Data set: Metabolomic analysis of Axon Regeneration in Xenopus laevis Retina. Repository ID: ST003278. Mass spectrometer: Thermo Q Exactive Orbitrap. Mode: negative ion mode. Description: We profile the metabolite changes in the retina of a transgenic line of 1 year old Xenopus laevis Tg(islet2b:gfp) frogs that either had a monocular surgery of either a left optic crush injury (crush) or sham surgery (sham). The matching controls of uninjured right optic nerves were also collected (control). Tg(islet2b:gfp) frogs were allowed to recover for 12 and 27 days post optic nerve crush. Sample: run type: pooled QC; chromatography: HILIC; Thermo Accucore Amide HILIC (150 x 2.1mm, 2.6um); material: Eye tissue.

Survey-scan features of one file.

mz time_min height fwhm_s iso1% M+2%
99.9245 6.65 1.8e3 22 - -
131.9145 6.65 1.6e3 12 - -
244.9679 6.65 1.6e3 12 - -
241.9732 6.65 1.0e3 9 - -
298.0963 6.65 7.4e2 19 - -
174.0938 6.65 7.1e2 22 - -
115.9195 6.67 7.9e2 14 - -
243.9678 6.70 1.1e4 9 - -
187.9411 6.70 1.1e3 12 - -
110.9988 6.70 8.1e2 20 - -
208.9340 6.72 7.9e3 28 - -
116.9273 6.72 6.8e3 26 - -
104.9526 6.72 4.8e3 6 - -
228.9025 6.72 4.8e3 19 - -
218.9629 6.72 3.9e3 29 - -
144.9224 6.72 3.3e3 12 - -
298.8873 6.72 2.1e3 20 - -
134.8935 6.72 1.9e3 9 - -
112.9865 6.72 1.2e3 19 - -
231.0814 6.72 1.2e3 23 - -
432.8650 6.72 1.1e3 16 - -
336.0778 6.72 1.1e3 16 - -
286.9119 6.72 1.1e3 26 - -
320.9347 6.72 1.0e3 35 - -
209.9336 6.72 8.5e2 16 - -
194.9052 6.72 8.3e2 14 - -
117.9275 6.72 7.3e2 26 - -
232.8966 6.72 6.8e2 22 - -
288.9089 6.72 6.4e2 14 - -
208.0641 6.75 9.5e4 22 11 32
286.0809 6.75 2.3e4 20 12 -
256.0493 6.75 1.5e4 20 13 27
381.1599 6.75 8.7e3 19 19 28
135.9699 6.75 3.9e3 9 - -
214.1344 6.75 3.4e3 22 - -
186.1029 6.75 3.2e3 20 - -
148.0063 6.75 3.0e3 20 - -
231.0706 6.75 2.9e3 13 - -
159.8683 6.75 2.8e3 6 - -
222.0798 6.75 2.7e3 20 - -
200.1187 6.75 2.5e3 26 - -
262.1197 6.75 2.2e3 23 - -
244.0954 6.75 2.1e3 32 - -
206.0123 6.75 2.0e3 17 - -
236.0956 6.75 1.9e3 22 - -
188.8967 6.75 1.9e3 17 - -
182.0217 6.75 1.8e3 14 - -
68.9944 6.75 1.7e3 25 - -
146.9649 6.75 1.6e3 17 - -
328.1278 6.75 1.6e3 12 - -
377.0856 6.75 1.3e3 28 - -
423.2071 6.75 1.0e3 26 - -
254.7624 6.75 1.0e3 23 - -
100.0027 6.75 1.0e3 23 - -
118.0035 6.75 9.4e2 22 - -
238.0928 6.75 9.3e2 22 - -
194.9671 6.75 9.0e2 19 - -
222.7900 6.75 9.0e2 13 - -
126.9039 6.75 8.6e2 22 - -
187.0411 6.75 8.6e2 17 - -
293.0491 6.75 8.3e2 20 - -
142.9087 6.75 7.2e2 22 - -
294.9821 6.75 7.2e2 31 - -
174.0011 6.75 7.2e2 26 - -
80.9735 6.78 7.1e4 9 - -
102.9555 6.78 3.3e4 5 - -
82.9706 6.78 2.5e4 9 - -
82.9528 6.78 2.4e4 14 - -
105.0181 6.78 2.0e4 9 - -
92.0057 6.78 1.6e4 9 - -
89.0231 6.78 1.1e4 9 - -
218.0930 6.78 1.0e4 25 14 -
92.9267 6.78 9.3e3 13 - -
235.0833 6.78 8.8e3 25 13 -
158.9901 6.78 7.2e3 37 - -
84.9498 6.78 6.7e3 9 - -
94.9238 6.78 5.8e3 9 - -
244.9851 6.78 3.7e3 25 - -
160.9145 6.78 3.1e3 23 - -
250.1114 6.78 3.0e3 20 19 31
135.0288 6.78 2.5e3 14 - -
94.9892 6.78 2.2e3 11 - -
167.9308 6.78 2.2e3 16 - -
228.9937 6.78 1.9e3 25 - -
144.9907 6.78 1.6e3 59 - -
173.0841 6.78 1.6e3 9 - -
386.0744 6.78 1.4e3 23 - -
168.9885 6.78 1.3e3 25 - -
105.9592 6.78 1.2e3 22 - -
214.0482 6.78 1.1e3 16 - -
88.0027 6.78 1.1e3 9 - -
200.0689 6.78 1.1e3 28 - -
142.9807 6.78 1.0e3 22 - -
126.9347 6.78 9.7e2 45 - -
224.0770 6.78 7.8e2 18 - -
96.9683 6.78 7.7e2 11 - -
388.9222 6.78 6.6e2 26 - -
134.8638 6.80 9.6e4 6 - -
134.8649 6.80 6.1e4 6 - -
136.8620 6.80 4.5e4 8 - -
